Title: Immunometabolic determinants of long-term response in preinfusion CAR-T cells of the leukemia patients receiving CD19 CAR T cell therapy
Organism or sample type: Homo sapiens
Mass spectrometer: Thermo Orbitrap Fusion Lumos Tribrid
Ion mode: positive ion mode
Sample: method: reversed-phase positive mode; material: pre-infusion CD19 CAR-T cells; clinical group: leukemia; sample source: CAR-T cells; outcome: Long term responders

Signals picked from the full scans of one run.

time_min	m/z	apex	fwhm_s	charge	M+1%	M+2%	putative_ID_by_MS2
8.14	338.342	7.9e6	28	1	23	3	FA 22:1 amide, C22H43NO [M+H]+
8.15	122.096	1.5e6	13	-	-	-	C8H12N+
8.25	437.194	5.6e6	7	1	26	-
8.26	628.184	1.6e6	3	1	30	6	C25H35NNaO16+
8.26	611.157	1.6e6	3	1	25	-
8.28	415.212	1.3e7	6	1	27	4
8.42	118.086	1.6e6	12	-	-	-
8.45	122.096	1.6e6	13	-	-	-	C8H12N+
8.50	116.053	1.7e6	21	-	-	-
8.52	122.096	1.6e6	4	-	-	-	C8H12N+
8.59	116.052	1.6e6	3	-	-	-
8.59	502.293	1.5e6	3	1	26	-
8.60	524.371	2.3e6	15	1	32	-	LPC 18:0, C26H54NO7P [M+H]+
8.63	122.096	1.6e6	4	-	-	-	C8H12N+
8.64	124.087	1.7e6	3	-	-	-
8.65	122.096	1.5e6	8	-	-	-	C8H12N+
8.73	116.053	2.1e6	8	1	5	5
8.76	116.053	2.3e6	6	-	-	-
8.76	124.087	1.8e6	3	-	-	-
8.78	458.421	2.0e6	4	1	31	6	C27H56NO4+
8.84	124.087	3.8e6	2	-	-	-
8.87	116.053	2.4e6	10	-	-	-
8.89	241.198	4.1e7	33	1	14	3
8.95	122.096	1.8e6	5	-	-	-	C8H12N+
9.00	124.087	1.0e7	2	1	7	-	C6H10N3+
9.01	399.251	1.4e7	3	1	20	3	Tri(butoxyethyl)phosphate, C18H39O7P [M+H]+
9.04	395.277	1.6e6	3	1	28	-
9.04	355.284	1.6e6	3	1	23	-
9.07	136.062	1.9e6	12	-	-	-	C5H6N5+
9.11	782.569	1.3e7	23	-	-	-
9.11	732.554	5.2e6	23	-	-	-
9.11	806.569	5.0e6	23	-	-	-	C46H80NO8P [M+H]+
9.11	758.569	3.7e6	23	1	45	-	C42H81NO8P+
9.11	762.593	3.0e6	23	1	21	-
9.11	787.604	2.8e6	23	-	-	-
9.11	111.092	2.2e6	8	-	-	-	C6H11N2+
9.11	756.553	1.8e6	23	-	-	-
9.14	139.988	1.6e6	6	-	-	-
9.21	111.092	2.1e6	5	-	-	-	C6H11N2+
9.22	760.585	2.3e7	23	1	47	-	PC 34:1, C42H82NO8P [M+H]+
9.22	734.569	8.3e6	23	1	44	-
9.22	783.573	6.6e6	23	1	38	13
9.22	786.601	6.4e6	23	-	-	-	C44H85NO8P+
9.22	788.615	2.9e6	23	1	40	-
9.22	807.573	2.8e6	23	1	75	-
9.22	733.558	2.3e6	23	-	-	-
9.22	810.599	1.7e6	23	1	50	-	C46H84NO8P [M+H]+
9.22	774.601	1.7e6	23	1	52	-
9.25	113.071	2.2e6	5	1	5	-	C5H9N2O+
9.25	136.062	2.1e6	4	-	-	-	C5H6N5+
9.28	395.277	1.6e6	3	1	23	-
9.28	355.284	1.6e6	3	1	26	-
9.35	110.071	2.1e6	10	-	-	-	C5H8N3+
9.35	136.062	2.1e6	5	-	-	-	C5H6N5+
9.35	112.087	1.7e6	6	-	-	-
9.35	122.071	1.8e6	5	-	-	-	C6H8N3+
9.37	111.092	3.9e6	4	-	-	-	C6H11N2+
9.39	136.062	1.9e6	2	-	-	-	C5H6N5+
9.41	815.700	2.3e6	15	1	48	14	SM 42:1;O2, C47H95N2O6P [M+H]+
9.41	813.684	1.5e6	15	-	-	-	C47H94N2O6P+
9.44	113.071	2.1e6	3	1	6	-
9.44	122.071	1.7e6	4	-	-	-	C6H8N3+
9.45	124.087	2.8e7	14	1	7	-	C6H10N3+
9.45	140.082	3.0e6	12	-	-	-	C6H10N3O+
9.47	111.092	4.8e6	6	1	7	-	C6H11N2+
9.47	112.087	2.9e6	10	-	-	-
9.50	228.232	6.2e6	4	1	15	-	C14H30NO+
9.50	136.062	2.1e6	8	-	-	-	C5H6N5+
9.51	113.071	2.3e6	7	-	-	-
9.52	126.102	3.1e6	35	-	-	-
9.52	128.118	1.7e6	23	-	-	-	C6H14N3+
9.56	136.062	2.0e6	2	-	-	-	C5H6N5+
9.59	122.096	2.6e6	41	-	-	-
9.60	136.062	2.3e6	2	-	-	-	C5H6N5+
9.62	424.364	1.6e6	5	1	24	-
9.64	228.232	5.3e6	4	1	15	-	C14H30NO+
9.65	111.092	4.6e6	11	-	-	-	C6H11N2+
9.68	110.071	3.4e6	15	-	-	-	C5H8N3+
9.68	122.071	2.5e6	21	-	-	-	C6H8N3+
9.68	125.090	2.1e6	2	-	-	-
9.68	113.071	2.0e6	5	-	-	-	C5H9N2O+
9.68	136.087	1.7e6	10	-	-	-
9.71	371.101	3.5e6	3	1	27	17
9.71	223.064	2.3e6	3	-	-	-
9.71	355.070	2.1e6	4	1	27	16
9.71	463.131	2.1e6	3	1	37	22
9.71	297.083	1.8e6	3	1	17	14
9.71	299.062	1.6e6	3	1	17	11
9.76	113.071	2.1e6	5	-	-	-	C5H9N2O+
9.81	637.306	3.0e7	3	1	36	8
9.81	654.332	8.3e6	3	1	36	7
9.81	710.395	3.1e6	3	1	42	9
9.81	659.288	2.2e6	3	1	32	-
9.81	695.359	1.9e6	3	1	36	-
9.81	1290.629	1.7e6	2	1	100	31
9.82	110.071	3.8e6	15	-	-	-	C5H8N3+
9.83	112.087	3.1e6	26	-	-	-
9.84	352.321	3.5e6	3	1	23	-
9.87	113.071	2.2e6	6	-	-	-	C5H9N2O+
9.91	126.102	1.7e6	5	-	-	-
9.95	113.071	2.6e6	4	-	-	-	C5H9N2O+
9.96	136.087	1.8e6	9	-	-	-
9.96	438.379	1.7e6	5	1	25	-
9.97	136.062	2.2e6	27	-	-	-	C5H6N5+
9.97	427.303	4.8e6	3	1	25	-
9.97	387.311	1.8e6	4	1	25	-	C22H43O5+
9.98	113.071	3.2e6	6	-	-	-	C5H9N2O+
9.98	122.071	2.8e6	2	-	-	-	C6H8N3+
9.99	136.087	1.6e6	4	-	-	-
10.05	111.092	2.8e6	4	-	-	-	C6H11N2+
10.07	136.087	2.2e6	6	-	-	-
10.11	110.071	4.3e6	15	-	-	-	C5H8N3+
10.11	111.092	2.1e6	4	-	-	-	C6H11N2+
10.12	887.767	3.0e6	2	1	52	17
10.12	880.796	2.4e6	6	1	53	-
10.12	136.062	2.0e6	11	-	-	-
10.12	885.752	1.5e6	3	1	53	-
10.14	122.071	2.9e6	13	-	-	-	C6H8N3+
10.16	270.279	3.5e6	3	1	17	-
10.19	111.092	3.2e6	5	-	-	-	C6H11N2+
10.24	371.101	2.6e6	5	1	27	18
10.24	554.176	2.3e6	4	1	48	32
10.26	313.274	2.5e6	3	1	19	-	C19H37O3+
10.26	125.090	2.4e6	7	-	-	-
10.28	110.071	7.2e6	5	1	5	-	C5H8N3+
10.28	217.120	6.5e6	2	1	10	-
10.28	112.087	6.2e6	2	-	-	-
10.28	111.092	4.3e6	3	-	-	-	C6H11N2+
10.28	126.102	3.7e6	10	-	-	-
10.28	122.071	2.7e6	4	-	-	-	C6H8N3+
10.28	137.082	2.0e6	3	-	-	-
10.28	128.082	1.9e6	2	-	-	-
10.32	136.062	1.9e6	5	-	-	-	C5H6N5+
10.34	111.092	2.3e6	3	-	-	-	C6H11N2+
10.34	136.087	2.2e6	10	-	-	-	C7H10N3+
10.36	140.082	2.5e6	9	-	-	-	C6H10N3O+
10.36	122.071	2.4e6	9	-	-	-	C6H8N3+
10.36	136.062	2.2e6	23	-	-	-	C5H6N5+
10.36	113.071	2.1e6	9	-	-	-	C5H9N2O+
10.39	122.096	2.4e6	11	-	-	-
10.40	111.092	2.0e6	5	-	-	-	C6H11N2+
10.48	217.120	1.1e7	3	1	9	-
10.48	112.087	7.8e6	3	1	6	-
10.48	151.098	7.7e6	2	1	7	-	C7H11N4+
10.48	110.071	5.6e6	13	-	-	-	C5H8N3+
10.48	111.092	5.6e6	5	1	7	9	C6H11N2+
10.48	126.102	4.1e6	5	-	-	-
10.48	192.124	3.1e6	3	1	8	-
10.48	153.113	3.1e6	4	1	6	-
10.48	286.256	3.1e6	3	1	17	-
10.48	202.109	3.0e6	36	1	5	-
10.48	137.082	2.6e6	6	1	5	20	C6H9N4+
10.48	165.113	2.5e6	8	1	11	8
10.48	190.109	2.0e6	5	1	10	-	C9H12N5+
10.48	176.093	2.0e6	6	1	9	10
10.48	178.109	2.0e6	5	1	11	11
10.48	128.082	1.7e6	3	-	-	-
10.48	175.098	1.6e6	6	-	-	-
10.49	122.071	3.4e6	22	-	-	-	C6H8N3+
10.49	149.082	3.1e6	20	-	-	-	C7H9N4+
10.49	136.087	2.6e6	7	-	-	-
10.49	138.102	2.2e6	12	-	-	-	C7H12N3+
10.50	268.246	3.3e7	17	1	17	3
10.50	140.082	2.6e6	11	-	-	-	C6H10N3O+
10.54	202.216	7.7e6	94	1	8	-	C12H28NO+
10.54	776.232	2.6e6	6	1	68	59
10.54	244.246	1.6e6	33	-	-	-
10.60	880.796	3.9e6	7	1	60	-
10.60	874.785	2.5e6	7	1	60	-
10.60	865.785	2.4e6	7	1	59	23
10.60	876.799	1.8e6	7	1	62	25
10.63	110.071	4.3e6	10	-	-	-	C5H8N3+
10.63	217.120	2.7e6	2	-	-	-
10.64	455.334	2.8e6	4	1	28	-
10.65	136.087	2.2e6	29	1	8	-	C7H10N3+
10.65	140.082	2.0e6	5	-	-	-	C6H10N3O+
10.66	111.092	3.1e6	7	-	-	-	C6H11N2+
10.70	110.071	4.9e6	2	-	-	-	C5H8N3+
10.73	113.071	2.2e6	9	-	-	-	C5H9N2O+
10.78	111.092	2.5e6	8	-	-	-	C6H11N2+
10.78	112.087	2.4e6	7	-	-	-
10.78	122.096	2.0e6	6	-	-	-
10.85	628.195	5.5e6	3	1	57	38
10.85	621.311	3.2e6	3	1	39	9	C33H51O7P2+
10.85	122.096	2.5e6	4	-	-	-
10.85	371.101	1.5e6	4	1	30	15
10.87	113.071	2.3e6	6	-	-	-	C5H9N2O+
10.89	885.751	1.8e6	14	-	-	-
10.98	111.092	6.0e6	3	1	6	4	C6H11N2+
10.98	151.098	5.9e6	2	1	7	-	C7H11N4+
10.98	112.087	5.2e6	2	1	5	-
10.98	217.120	4.3e6	2	1	11	-
10.98	150.103	2.2e6	3	1	11	17
10.98	176.093	2.0e6	2	-	-	-
10.98	192.124	2.0e6	2	-	-	-
11.01	125.090	1.9e6	3	-	-	-
11.02	663.454	1.4e7	7	1	48	11
11.02	736.543	4.1e6	6	1	51	13
11.02	113.071	2.3e6	3	-	-	-	C5H9N2O+
11.02	680.480	1.8e6	8	1	49	11
11.03	122.096	2.2e6	11	-	-	-
11.04	136.062	1.6e6	6	-	-	-
11.05	122.071	2.5e6	11	-	-	-	C6H8N3+
11.05	111.092	2.1e6	4	-	-	-	C6H11N2+
11.08	113.071	2.1e6	4	-	-	-	C5H9N2O+
11.11	217.120	3.0e6	2	1	8	-
11.11	111.092	2.4e6	2	-	-	-	C6H11N2+
11.11	137.082	1.6e6	16	1	6	-
11.12	113.071	2.1e6	3	-	-	-	C5H9N2O+
11.13	111.092	1.9e6	4	-	-	-	C6H11N2+
11.15	122.071	3.1e6	2	-	-	-	C6H8N3+
11.16	124.087	3.7e7	40	1	6	-	C6H10N3+
11.16	163.098	3.8e6	22	-	-	-	C8H11N4+
11.16	369.352	2.9e6	7	1	29	-	C27H45+
11.16	136.087	2.1e6	17	-	-	-	C7H10N3+
11.16	113.071	2.1e6	4	-	-	-	C5H9N2O+
11.16	123.079	1.9e6	13	-	-	-
11.17	161.082	2.1e6	25	1	8	-	C8H9N4+
11.18	122.071	2.4e6	6	-	-	-	C6H8N3+
11.18	391.284	2.0e6	4	1	27	-
11.20	136.062	1.6e6	7	-	-	-
11.23	111.092	1.7e6	3	-	-	-	C6H11N2+
11.27	110.071	3.5e6	5	-	-	-	C5H8N3+
11.28	122.071	2.1e6	2	-	-	-	C6H8N3+
11.32	125.090	2.4e6	7	-	-	-
11.32	140.082	2.3e6	6	-	-	-	C6H10N3O+
11.32	113.071	2.3e6	5	1	6	-	C5H9N2O+
11.32	111.092	1.7e6	6	-	-	-	C6H11N2+
11.33	122.071	2.4e6	3	-	-	-	C6H8N3+
11.40	113.071	1.9e6	3	-	-	-	C5H9N2O+
11.41	111.092	1.8e6	5	-	-	-	C6H11N2+
11.43	113.071	2.3e6	4	1	6	-	C5H9N2O+
11.44	110.071	4.3e6	11	-	-	-	C5H8N3+
11.44	217.120	2.1e6	2	1	9	-
11.44	112.087	2.0e6	8	-	-	-
11.44	123.079	1.8e6	5	-	-	-
11.46	111.092	2.0e6	4	-	-	-	C6H11N2+
11.51	887.766	2.6e6	7	1	58	17
11.55	110.071	3.4e6	3	-	-	-	C5H8N3+
11.61	217.120	3.5e6	3	1	10	-
11.61	136.087	2.3e6	10	-	-	-	C7H10N3+
11.61	137.082	1.7e6	10	1	5	-
11.61	512.468	1.5e6	2	1	42	-
11.62	702.214	3.5e6	4	1	63	45
11.62	111.092	3.1e6	5	-	-	-	C6H11N2+
11.62	112.087	2.9e6	15	1	5	-	C5H10N3+
11.68	124.087	3.5e7	13	1	7	-	C6H10N3+
11.72	111.092	2.1e6	2	-	-	-	C6H11N2+
11.72	125.090	1.8e6	5	-	-	-
11.73	122.071	2.9e6	14	-	-	-	C6H8N3+
11.73	136.087	2.4e6	9	-	-	-
11.73	140.082	2.2e6	5	-	-	-	C6H10N3O+
11.77	110.071	4.9e6	18	-	-	-	C5H8N3+
11.77	881.800	2.2e6	14	-	-	-
11.78	111.092	3.0e6	3	-	-	-	C6H11N2+
11.78	126.102	2.3e6	3	-	-	-
11.78	153.113	1.7e6	3	-	-	-
11.82	136.062	2.4e6	37	-	-	-	Adenine, C5H5N5 [M+H]+
11.88	874.786	7.3e6	8	1	67	-
11.88	876.800	6.8e6	10	1	55	23	TG 52:2, C55H102O6 [M+NH4]+
11.88	880.797	3.7e6	14	-	-	-
11.88	848.771	3.0e6	8	1	55	-	TG 50:2, C53H98O6 [M+NH4]+
11.88	577.519	2.8e6	10	1	36	10	C37H69O4+
11.88	902.816	2.4e6	8	1	50	-	TG 54:3, C57H104O6 [M+NH4]+
11.88	850.784	2.2e6	8	1	50	17
11.88	537.536	2.1e6	8	1	32	-
11.88	865.785	2.0e6	18	-	-	-
11.88	900.801	1.8e6	10	1	68	-
11.95	760.585	2.6e7	12	1	46	12	PC 34:1, C42H82NO8P [M+H]+
11.95	782.569	2.5e7	11	1	48	17
11.95	734.570	8.5e6	12	1	42	11
11.95	786.601	7.8e6	11	1	48	-	C44H85NO8P+
11.95	808.584	4.8e6	11	1	53	-
11.95	732.554	4.6e6	12	1	45	-
11.95	806.569	4.5e6	12	1	49	-	PC 38:6, C46H80NO8P [M+H]+
11.95	815.700	4.1e6	9	1	56	15	C47H95N2O6P [M+H]+
11.95	788.615	4.0e6	11	1	42	12
11.95	758.569	3.8e6	12	1	46	-	PC 34:2, C42H80NO8P [M+H]+
11.95	614.643	3.1e6	7	-	-	-
11.95	810.599	2.5e6	12	1	44	-	C46H84NO8P [M+H]+
11.95	830.749	2.3e6	12	-	-	-
11.95	813.684	2.1e6	11	1	54	-
11.95	603.535	2.1e6	10	1	44	-	C39H71O4+
11.95	774.601	2.0e6	12	1	52	11
11.95	768.553	2.0e6	10	1	44	21
11.95	629.550	1.6e6	6	1	53	-
11.96	804.552	4.1e6	7	1	51	-
11.96	756.553	3.1e6	10	1	45	-
11.96	627.535	2.7e6	6	1	45	-	C41H71O4+
11.96	909.546	1.8e6	5	1	48	-
11.98	226.952	1.2e7	4	1	3	-
11.98	158.964	2.0e6	4	-	-	-
11.99	122.096	1.2e7	3	1	9	-	C8H12N+
11.99	202.216	8.8e6	4	1	7	-	C12H28NO+
11.99	430.914	3.9e6	4	1	6	-
11.99	362.926	2.9e6	4	1	8	-
11.99	498.901	2.1e6	4	-	-	-
12.00	118.086	2.1e7	4	1	5	-
12.02	124.087	2.5e7	2	-	-	-	C6H10N3+
12.02	140.082	1.8e6	2	-	-	-
12.05	167.013	9.1e6	4	1	6	-
12.05	184.986	6.5e6	4	1	4	38
12.05	151.035	4.6e6	3	1	12	16
12.05	123.040	2.8e6	3	-	-	-
12.05	239.967	2.1e6	3	1	14	-
12.06	125.986	1.3e7	4	1	3	-
12.06	139.988	1.2e7	4	1	3	40
12.06	111.020	7.7e6	4	-	-	-
12.06	255.944	3.7e6	2	1	5	26
12.06	112.018	3.4e6	4	-	-	-
12.06	273.917	3.1e6	3	-	-	-
12.06	143.997	2.2e6	4	-	-	-
12.10	136.062	2.4e6	4	-	-	-	C5H6N5+
12.10	140.082	2.3e6	2	1	14	-
12.10	158.961	1.9e6	3	-	-	-
12.12	124.087	1.1e8	2	1	7	-
12.12	179.093	2.1e6	3	1	9	-	C8H11N4O+
12.13	124.087	3.6e7	4	-	-	-
12.13	139.988	3.2e6	5	-	-	-
12.13	118.086	1.8e6	3	-	-	-
12.15	125.986	1.8e6	10	-	-	-
12.19	158.003	1.7e6	14	-	-	-
12.67	113.964	2.3e6	101	-	-	-
12.68	124.087	1.6e6	9	-	-	-
12.68	159.113	1.5e6	27	-	-	-
12.90	158.961	4.7e6	114	-	-	-
12.97	118.086	1.7e6	24	-	-	-
13.00	159.113	1.6e6	14	-	-	-
13.09	118.086	1.6e6	5	-	-	-
13.18	118.086	1.6e6	5	-	-	-
13.35	118.086	1.9e6	15	-	-	-
13.41	141.959	2.4e6	36	-	-	-
13.48	136.062	6.1e6	81	-	-	-
13.70	124.052	2.2e6	69	-	-	-
13.71	141.959	2.6e6	85	-	-	-
13.74	136.062	5.9e6	76	-	-	-
13.74	131.118	2.4e6	116	-	-	-	C6H15N2O+
13.81	269.249	1.6e6	109	-	-	-
13.96	118.086	1.8e6	5	-	-	-
14.01	268.246	9.7e6	113	-	-	-
14.07	124.052	2.3e6	30	-	-	-
14.10	159.113	1.9e6	111	-	-	-
14.16	118.086	2.1e6	15	-	-	-
14.30	118.086	2.0e6	17	-	-	-
14.32	124.052	2.4e6	6	-	-	-
14.38	124.052	2.4e6	4	1	7	-
14.42	131.118	2.4e6	15	-	-	-	C6H15N2O+
14.43	124.052	2.2e6	2	-	-	-
14.49	245.230	2.0e6	67	-	-	-
14.50	356.070	5.0e6	81	-	-	-
14.50	299.062	2.8e6	75	-	-	-
14.58	124.052	2.6e6	13	-	-	-
14.63	355.070	1.7e7	82	-	-	-
14.64	371.101	4.8e7	82	1	35	18
14.64	223.064	7.4e6	67	-	-	-
14.64	297.083	4.2e6	73	1	20	14
14.73	131.118	2.1e6	6	-	-	-	C6H15N2O+
14.79	123.055	2.1e6	138	1	6	-
14.80	374.099	2.1e6	82	-	-	-
14.80	445.120	1.8e6	108	-	-	-
14.82	131.118	2.2e6	9	-	-	-	C6H15N2O+
14.87	124.052	2.6e6	14	-	-	-
14.89	357.067	2.9e6	78	-	-	-
